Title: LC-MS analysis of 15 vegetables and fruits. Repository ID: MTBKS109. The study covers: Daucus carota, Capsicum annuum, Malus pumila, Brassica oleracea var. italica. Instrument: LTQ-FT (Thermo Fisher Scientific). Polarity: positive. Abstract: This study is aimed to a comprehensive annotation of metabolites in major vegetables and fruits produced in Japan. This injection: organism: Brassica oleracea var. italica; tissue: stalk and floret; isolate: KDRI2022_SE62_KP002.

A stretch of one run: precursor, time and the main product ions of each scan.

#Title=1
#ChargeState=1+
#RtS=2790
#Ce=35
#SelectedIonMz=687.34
Peak m/z, rel. int.
204.06, 27
220.04, 30
275.17, 73
291.13, 61
467.23, 20
493.34, 100
494.38, 29
511.31, 93
512.28, 28
525.28, 65
526.30, 20
541.28, 26
669.43, 20
670.41, 25

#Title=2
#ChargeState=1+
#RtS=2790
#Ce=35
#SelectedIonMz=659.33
Peak m/z, rel. int.
204.10, 27
220.07, 22
275.15, 47
276.14, 41
291.15, 32
292.20, 30
493.35, 18
494.34, 62
495.34, 33
496.33, 58
511.33, 31
512.31, 100
513.30, 28
641.35, 28

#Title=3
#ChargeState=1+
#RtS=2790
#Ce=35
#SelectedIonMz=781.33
Peak m/z, rel. int.
575.16, 23
576.23, 74
577.33, 70
602.24, 35
603.12, 73
619.08, 12
620.31, 100
621.21, 91
729.30, 12
738.53, 26
739.27, 26
747.32, 12
764.26, 13
765.24, 59

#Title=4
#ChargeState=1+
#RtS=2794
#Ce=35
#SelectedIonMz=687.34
Peak m/z, rel. int.
203.11, 11
204.05, 20
219.06, 23
220.03, 25
275.21, 74
291.15, 65
451.32, 8
467.38, 18
493.40, 96
511.27, 100
525.28, 63
541.37, 31
669.34, 18
670.35, 26

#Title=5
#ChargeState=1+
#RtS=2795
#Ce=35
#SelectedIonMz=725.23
Peak m/z, rel. int.
364.11, 7
369.15, 11
539.34, 8
556.56, 7
562.29, 10
563.16, 25
595.07, 13
609.58, 8
634.13, 9
689.40, 22
699.51, 7
705.95, 15
707.01, 100
707.64, 23

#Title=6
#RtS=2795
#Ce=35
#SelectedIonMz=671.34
Peak m/z, rel. int.
203.06, 8
204.03, 14
233.13, 11
275.15, 40
305.16, 43
451.28, 18
468.32, 11
492.32, 4
507.31, 47
509.27, 59
525.26, 100
652.55, 4
653.35, 16
654.34, 18

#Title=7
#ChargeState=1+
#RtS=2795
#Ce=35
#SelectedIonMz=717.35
Peak m/z, rel. int.
203.07, 7
204.10, 16
219.00, 13
220.09, 17
275.14, 57
291.18, 49
493.40, 84
497.30, 15
511.29, 100
555.41, 53
571.26, 21
611.21, 9
699.38, 16
700.37, 21

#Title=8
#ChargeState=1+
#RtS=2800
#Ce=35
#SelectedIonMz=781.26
Peak m/z, rel. int.
251.04, 19
351.09, 9
369.11, 100
413.07, 64
452.24, 9
575.27, 39
601.18, 17
614.22, 8
619.24, 51
736.17, 6
737.30, 32
745.32, 13
762.51, 20
763.24, 46

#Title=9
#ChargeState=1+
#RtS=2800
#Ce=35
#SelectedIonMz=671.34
Peak m/z, rel. int.
203.13, 7
204.13, 18
233.18, 11
275.23, 46
305.24, 46
421.27, 5
451.29, 19
468.27, 10
492.30, 5
507.34, 50
509.34, 57
525.28, 100
653.28, 19
654.34, 18

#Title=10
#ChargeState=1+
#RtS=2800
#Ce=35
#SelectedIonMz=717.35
Peak m/z, rel. int.
203.22, 9
204.03, 14
219.03, 16
220.12, 14
275.27, 69
291.20, 58
493.30, 85
497.24, 14
511.25, 100
514.29, 9
555.31, 61
571.36, 30
699.35, 19
700.47, 28

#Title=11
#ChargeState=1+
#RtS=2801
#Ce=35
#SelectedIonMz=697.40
Peak m/z, rel. int.
228.15, 6
230.07, 12
239.10, 11
256.07, 22
330.28, 8
370.20, 10
386.27, 15
387.27, 100
490.34, 5
506.36, 6
540.41, 20
584.32, 11
644.30, 11
679.42, 22

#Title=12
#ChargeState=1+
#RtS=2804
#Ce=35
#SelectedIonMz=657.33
Peak m/z, rel. int.
203.09, 9
204.13, 22
219.09, 12
220.00, 17
275.20, 55
291.10, 38
437.22, 14
454.33, 7
477.43, 7
493.30, 56
495.31, 56
511.26, 100
639.39, 8
640.38, 19

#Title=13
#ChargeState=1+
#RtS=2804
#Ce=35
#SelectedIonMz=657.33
Peak m/z, rel. int.
204.06, 33
219.02, 13
220.02, 23
275.18, 61
291.15, 41
437.23, 17
493.32, 59
494.33, 28
495.35, 53
496.37, 17
511.31, 100
512.27, 37
640.38, 22
641.38, 11

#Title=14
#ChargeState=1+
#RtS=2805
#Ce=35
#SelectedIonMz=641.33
Peak m/z, rel. int.
203.17, 10
204.12, 24
275.17, 55
292.15, 2
375.38, 1
421.22, 7
438.30, 4
477.31, 32
495.28, 100
496.27, 2
521.39, 2
622.15, 1
623.35, 8
624.37, 15

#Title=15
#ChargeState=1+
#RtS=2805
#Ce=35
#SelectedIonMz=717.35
Peak m/z, rel. int.
203.25, 6
204.09, 13
219.11, 12
220.12, 19
275.25, 65
291.21, 54
493.30, 86
497.33, 17
511.29, 100
555.39, 49
571.44, 29
672.44, 6
699.31, 15
700.45, 21

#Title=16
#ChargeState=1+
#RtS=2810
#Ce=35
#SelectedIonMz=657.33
Peak m/z, rel. int.
203.13, 8
204.03, 26
219.05, 11
220.08, 18
275.14, 62
291.13, 38
437.26, 13
454.34, 6
477.35, 6
493.30, 63
495.30, 55
511.31, 100
639.39, 12
640.31, 20

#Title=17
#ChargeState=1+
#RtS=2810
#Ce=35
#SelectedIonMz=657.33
Peak m/z, rel. int.
204.05, 34
219.19, 15
220.08, 20
275.16, 68
276.17, 16
291.12, 46
437.25, 15
493.33, 61
494.30, 25
495.33, 59
496.36, 20
511.29, 100
512.39, 36
640.36, 24

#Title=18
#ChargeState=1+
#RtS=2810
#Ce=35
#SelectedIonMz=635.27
Peak m/z, rel. int.
455.47, 2
468.24, 34
473.21, 3
494.12, 8
512.09, 100
513.41, 2
573.25, 11
575.23, 5
590.59, 8
591.21, 8
599.16, 3
600.50, 2
616.33, 4
617.07, 15

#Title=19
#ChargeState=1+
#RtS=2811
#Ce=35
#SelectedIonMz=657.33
Peak m/z, rel. int.
204.09, 31
220.05, 21
275.16, 53
276.21, 38
291.16, 33
292.19, 32
493.50, 26
494.34, 56
495.33, 34
496.35, 63
511.43, 35
512.33, 100
513.42, 24
641.34, 24

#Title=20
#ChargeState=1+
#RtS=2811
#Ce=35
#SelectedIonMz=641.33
Peak m/z, rel. int.
203.12, 16
204.12, 27
275.17, 49
292.11, 3
421.17, 7
438.32, 6
477.36, 34
478.26, 4
495.29, 100
496.27, 2
521.31, 4
622.56, 3
623.34, 10
624.39, 21

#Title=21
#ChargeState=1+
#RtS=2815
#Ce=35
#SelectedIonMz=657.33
Peak m/z, rel. int.
203.08, 10
204.03, 25
218.95, 11
220.08, 16
275.25, 55
291.12, 39
421.25, 5
437.24, 11
477.35, 6
493.32, 59
495.30, 50
511.24, 100
639.34, 9
640.33, 18

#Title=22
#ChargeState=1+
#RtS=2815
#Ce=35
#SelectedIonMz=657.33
Peak m/z, rel. int.
204.06, 30
219.06, 14
220.06, 24
275.18, 72
276.26, 14
291.16, 44
493.33, 53
494.34, 29
495.29, 56
496.41, 25
511.27, 100
512.29, 45
639.47, 12
640.42, 24

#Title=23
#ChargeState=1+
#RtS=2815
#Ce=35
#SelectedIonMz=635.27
Peak m/z, rel. int.
356.99, 2
400.74, 2
428.24, 2
450.28, 2
468.28, 43
473.39, 3
490.27, 2
494.18, 4
499.32, 2
512.13, 100
561.77, 3
590.38, 2
591.07, 5
617.00, 38

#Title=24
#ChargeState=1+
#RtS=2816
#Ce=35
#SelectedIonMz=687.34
Peak m/z, rel. int.
203.08, 16
204.01, 18
219.07, 18
220.09, 17
275.18, 71
291.14, 50
305.29, 11
467.25, 22
493.32, 94
511.37, 100
525.31, 59
541.38, 35
669.38, 16
670.38, 20

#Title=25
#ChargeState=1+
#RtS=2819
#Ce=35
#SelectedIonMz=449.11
Peak m/z, rel. int.
287.05, 100
431.06, 1

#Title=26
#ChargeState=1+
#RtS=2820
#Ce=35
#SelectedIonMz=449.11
Peak m/z, rel. int.
217.04, 2
244.92, 3
285.13, 1
287.03, 39
288.01, 100
302.22, 2
330.13, 1
384.30, 1
414.18, 1
432.27, 6

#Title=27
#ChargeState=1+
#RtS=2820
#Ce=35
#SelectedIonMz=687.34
Peak m/z, rel. int.
203.07, 12
204.10, 24
219.14, 21
220.04, 18
275.15, 65
291.22, 48
305.27, 7
467.18, 16
493.31, 82
511.37, 100
525.43, 62
541.39, 28
669.42, 22
670.46, 21

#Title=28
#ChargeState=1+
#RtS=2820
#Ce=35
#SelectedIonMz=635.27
Peak m/z, rel. int.
440.83, 3
468.18, 49
473.26, 8
494.21, 3
508.50, 3
512.05, 100
517.16, 3
554.41, 3
573.08, 9
591.03, 9
599.27, 10
616.52, 12
617.21, 24
618.37, 3

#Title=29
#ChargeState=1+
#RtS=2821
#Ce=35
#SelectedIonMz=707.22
Peak m/z, rel. int.
206.96, 65
339.16, 42
368.72, 26
369.32, 74
460.46, 24
544.76, 54
600.13, 28
608.18, 35
668.64, 26
671.46, 41
683.65, 33
688.53, 100
689.43, 60
690.44, 31

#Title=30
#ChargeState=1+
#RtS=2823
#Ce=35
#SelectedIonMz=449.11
Peak m/z, rel. int.
287.05, 100
431.10, 1

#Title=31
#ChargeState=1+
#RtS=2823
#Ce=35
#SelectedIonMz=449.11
Peak m/z, rel. int.
287.05, 42
288.04, 100
302.18, 1
330.13, 1
384.00, 1
432.03, 3

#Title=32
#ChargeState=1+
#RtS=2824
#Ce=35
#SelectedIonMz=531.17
Peak m/z, rel. int.
175.02, 8
207.04, 79
225.11, 3
290.96, 2
351.02, 39
352.69, 2
368.97, 100
512.47, 1
513.36, 1

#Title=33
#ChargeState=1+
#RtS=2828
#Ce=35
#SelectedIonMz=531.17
Peak m/z, rel. int.
174.94, 8
206.95, 71
224.87, 2
290.96, 3
333.17, 1
351.02, 30
369.02, 100

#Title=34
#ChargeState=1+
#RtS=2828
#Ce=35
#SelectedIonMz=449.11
Peak m/z, rel. int.
287.00, 48
288.05, 100
330.20, 1
432.09, 6

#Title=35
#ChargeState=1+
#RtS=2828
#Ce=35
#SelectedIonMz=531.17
Peak m/z, rel. int.
175.02, 13
175.98, 2
206.99, 65
208.07, 46
224.96, 2
225.90, 1
291.12, 2
292.05, 2
351.09, 14
352.13, 25
369.00, 40
369.98, 100
513.76, 1

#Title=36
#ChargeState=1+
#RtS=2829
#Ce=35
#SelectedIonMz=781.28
Peak m/z, rel. int.
263.14, 5
281.10, 22
351.03, 5
365.09, 5
425.12, 12
439.11, 9
443.08, 23
457.08, 32
601.10, 4
619.05, 100
736.23, 6
736.96, 3
762.38, 10
763.42, 7

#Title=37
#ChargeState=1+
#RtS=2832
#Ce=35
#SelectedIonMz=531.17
Peak m/z, rel. int.
174.99, 8
206.96, 77
224.95, 2
291.03, 2
350.99, 32
369.06, 100

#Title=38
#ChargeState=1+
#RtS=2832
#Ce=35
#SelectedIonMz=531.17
Peak m/z, rel. int.
174.90, 9
176.00, 2
206.98, 63
208.00, 43
225.24, 1
226.00, 2
292.11, 2
334.15, 2
350.97, 14
352.10, 32
369.14, 44
370.04, 100
514.19, 1

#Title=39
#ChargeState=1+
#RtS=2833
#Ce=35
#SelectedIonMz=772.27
Peak m/z, rel. int.
351.00, 19
369.13, 34
530.95, 100
543.85, 5
639.48, 4
641.01, 4
678.20, 4
708.41, 5
717.46, 9
727.22, 5
735.47, 12
750.76, 8
753.44, 8
754.28, 7

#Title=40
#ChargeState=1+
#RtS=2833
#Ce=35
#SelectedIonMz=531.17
Peak m/z, rel. int.
175.00, 12
176.05, 2
207.00, 85
207.98, 40
209.02, 33
293.17, 3
351.03, 18
352.09, 17
353.14, 27
368.97, 41
370.08, 60
370.98, 100
487.08, 2
515.15, 3

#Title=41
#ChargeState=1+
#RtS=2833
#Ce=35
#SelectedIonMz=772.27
Peak m/z, rel. int.
368.90, 25
377.95, 33
429.50, 23
464.72, 22
485.56, 23
531.04, 57
532.10, 43
627.37, 30
671.54, 38
693.14, 37
736.42, 36
754.43, 28
755.28, 100
763.87, 31

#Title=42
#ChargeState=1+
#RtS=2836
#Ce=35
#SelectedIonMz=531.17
Peak m/z, rel. int.
174.97, 8
176.01, 2
206.98, 60
208.04, 49
224.84, 2
291.22, 2
292.15, 2
351.10, 16
352.13, 29
369.03, 37
370.04, 100

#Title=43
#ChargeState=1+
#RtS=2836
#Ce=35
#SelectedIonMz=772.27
Peak m/z, rel. int.
350.96, 13
369.10, 33
464.13, 4
530.94, 100
574.39, 4
609.05, 7
685.45, 4
710.46, 4
714.00, 4
717.87, 3
735.59, 4
736.77, 3
753.27, 17
754.36, 15

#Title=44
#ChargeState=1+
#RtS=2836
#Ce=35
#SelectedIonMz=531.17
Peak m/z, rel. int.
175.00, 12
175.91, 4
176.96, 1
207.00, 86
207.99, 38
209.02, 31
224.93, 2
225.95, 3
351.09, 17
352.05, 17
353.12, 32
369.05, 43
370.00, 61
371.00, 100

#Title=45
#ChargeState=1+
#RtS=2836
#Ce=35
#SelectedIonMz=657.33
Peak m/z, rel. int.
203.05, 9
204.09, 27
219.08, 10
220.11, 14
275.28, 61
291.13, 38
421.23, 5
437.21, 10
454.33, 6
493.34, 56
495.28, 47
511.23, 100
639.34, 9
640.44, 20

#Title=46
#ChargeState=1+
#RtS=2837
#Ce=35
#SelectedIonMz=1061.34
Peak m/z, rel. int.
369.25, 100
530.70, 11
718.33, 11
750.61, 15
764.59, 39
805.67, 9
899.19, 29
912.47, 28
1017.69, 30
1024.64, 19
1029.43, 23
1039.95, 17
1042.38, 18
1043.79, 21

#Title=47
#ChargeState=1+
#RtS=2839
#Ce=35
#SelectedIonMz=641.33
Peak m/z, rel. int.
203.11, 20
204.02, 39
218.22, 1
275.16, 76
357.31, 1
375.28, 3
421.23, 13
438.34, 6
477.29, 52
478.44, 1
495.31, 100
521.45, 2
623.41, 9
624.37, 15

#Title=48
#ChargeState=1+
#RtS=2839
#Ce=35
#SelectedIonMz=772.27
Peak m/z, rel. int.
350.98, 10
369.05, 24
523.42, 3
531.04, 100
563.53, 3
609.33, 4
641.24, 3
673.24, 3
697.62, 3
705.46, 6
736.56, 3
737.26, 3
753.37, 11
754.29, 8

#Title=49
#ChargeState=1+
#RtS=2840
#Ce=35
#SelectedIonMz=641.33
Peak m/z, rel. int.
203.09, 22
204.05, 49
205.10, 6
275.15, 92
276.15, 17
421.23, 15
438.24, 8
477.31, 54
478.32, 23
495.29, 100
496.29, 44
623.38, 9
624.39, 19
625.45, 8

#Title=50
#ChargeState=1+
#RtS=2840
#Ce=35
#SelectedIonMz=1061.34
Peak m/z, rel. int.
369.17, 100
471.30, 10
530.99, 58
575.14, 15
632.06, 15
730.53, 12
834.21, 17
880.82, 15
898.99, 33
957.39, 36
979.55, 26
988.59, 13
998.83, 12
1034.91, 35

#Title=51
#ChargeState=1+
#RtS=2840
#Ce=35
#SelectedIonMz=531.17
Peak m/z, rel. int.
175.00, 7
176.02, 2
207.01, 79
208.05, 38
209.00, 31
224.95, 2
291.15, 2
293.00, 2
351.03, 11
352.06, 17
353.06, 26
369.01, 38
370.04, 55
371.02, 100

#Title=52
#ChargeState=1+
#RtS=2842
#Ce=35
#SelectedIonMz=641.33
Peak m/z, rel. int.
203.11, 19
204.03, 40
275.22, 82
292.20, 1
375.39, 2
421.31, 16
438.32, 7
477.32, 55
478.21, 2
495.27, 100
496.14, 2
521.35, 3
623.50, 9
624.36, 15

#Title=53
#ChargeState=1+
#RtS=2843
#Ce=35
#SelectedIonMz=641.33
Peak m/z, rel. int.
203.09, 24
204.04, 51
205.10, 12
275.17, 100
276.15, 34
421.20, 15
438.25, 8
477.28, 54
478.37, 35
495.28, 96
496.33, 66
623.48, 8
624.41, 19
625.31, 12

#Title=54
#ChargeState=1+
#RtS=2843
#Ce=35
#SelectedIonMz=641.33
Peak m/z, rel. int.
203.10, 17
204.10, 47
205.07, 24
275.17, 67
276.14, 57
277.24, 12
422.24, 16
477.33, 19
478.34, 52
479.33, 18
495.49, 40
496.37, 100
497.34, 30
625.36, 25

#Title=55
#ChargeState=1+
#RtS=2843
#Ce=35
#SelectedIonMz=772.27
Peak m/z, rel. int.
530.97, 31
532.17, 78
566.35, 40
602.61, 38
642.77, 36
657.40, 38
696.60, 26
700.73, 39
721.59, 74
726.74, 66
731.80, 98
736.73, 41
754.26, 56
755.30, 100

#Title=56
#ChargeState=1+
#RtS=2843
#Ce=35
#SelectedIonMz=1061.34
Peak m/z, rel. int.
369.12, 76
451.67, 11
531.12, 43
575.30, 10
698.28, 15
736.88, 29
800.61, 21
807.37, 15
816.91, 7
822.70, 10
887.58, 8
899.11, 100
956.47, 14
1013.28, 21

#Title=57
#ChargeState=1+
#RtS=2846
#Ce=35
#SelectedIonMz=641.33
Peak m/z, rel. int.
203.10, 18
204.03, 36
218.13, 1
275.14, 71
375.36, 2
421.29, 15
438.37, 8
477.34, 52
478.36, 1
495.30, 100
496.42, 2
521.38, 3
623.35, 10
624.36, 14

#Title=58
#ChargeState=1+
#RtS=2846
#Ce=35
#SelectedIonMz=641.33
Peak m/z, rel. int.
203.07, 25
204.03, 60
205.12, 12
275.14, 100
276.21, 38
421.26, 18
422.34, 10
438.38, 8
477.34, 52
478.42, 44
495.31, 94
496.29, 81
624.34, 22
625.46, 20

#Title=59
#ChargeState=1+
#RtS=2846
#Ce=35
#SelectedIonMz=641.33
Peak m/z, rel. int.
203.09, 16
204.03, 49
205.05, 28
275.15, 58
276.16, 58
277.13, 14
422.27, 13
477.34, 17
478.33, 62
479.40, 25
495.41, 34
496.30, 100
497.32, 56
625.40, 26

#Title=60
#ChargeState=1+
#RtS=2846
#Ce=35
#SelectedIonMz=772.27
Peak m/z, rel. int.
368.92, 25
440.02, 29
531.30, 42
601.45, 30
665.99, 43
674.85, 34
682.11, 100
704.05, 62
709.34, 30
712.99, 58
722.32, 55
754.31, 94
755.10, 72
755.93, 46
